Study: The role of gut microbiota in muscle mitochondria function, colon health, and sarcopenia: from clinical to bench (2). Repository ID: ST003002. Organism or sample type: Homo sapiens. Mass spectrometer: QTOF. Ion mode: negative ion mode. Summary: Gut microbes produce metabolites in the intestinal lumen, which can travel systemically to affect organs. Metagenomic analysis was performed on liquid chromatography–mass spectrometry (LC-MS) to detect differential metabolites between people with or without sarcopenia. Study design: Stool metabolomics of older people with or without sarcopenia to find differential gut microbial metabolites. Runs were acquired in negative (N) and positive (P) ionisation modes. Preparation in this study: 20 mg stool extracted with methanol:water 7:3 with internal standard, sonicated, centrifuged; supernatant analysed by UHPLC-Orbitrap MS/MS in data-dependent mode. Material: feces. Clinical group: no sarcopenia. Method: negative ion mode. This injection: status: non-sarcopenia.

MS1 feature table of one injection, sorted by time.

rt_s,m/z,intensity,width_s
518,143.868,3.0e2,3
518,479.246,5.0e2,5
520,159.939,4.0e2,13
521,552.201,9.1e2,4
521,255.232,5.4e2,9
521,537.255,7.7e2,3
524,176.836,3.2e2,4
524,143.868,3.1e2,3
525,455.245,3.3e2,5
525,204.971,3.2e2,11
526,197.190,4.6e2,37
526,592.290,4.2e2,3
526,1052.648,3.1e2,3
528,270.974,2.8e2,5
529,247.892,5.5e2,46
529,481.261,3.5e2,5
530,373.273,6.9e2,3
530,101.002,5.3e2,105
531,102.924,3.8e2,3
531,467.246,3.4e2,4
532,243.790,3.4e2,14
532,198.907,4.5e2,19
533,295.227,6.0e2,4
534,219.845,3.6e2,17
534,195.933,3.5e2,15
534,119.947,5.0e2,55
534,500.912,3.1e2,4
535,114.949,3.5e2,6
535,200.173,3.0e2,11
535,204.970,2.8e2,7
535,159.939,4.2e2,7
536,101.925,4.1e2,23
537,465.302,5.1e2,126
538,557.455,2.7e2,7
538,82.954,4.2e2,25
539,138.019,2.8e2,2
541,243.196,4.6e2,2
542,143.991,4.4e2,12
544,204.970,3.1e2,4
544,580.360,3.1e2,3
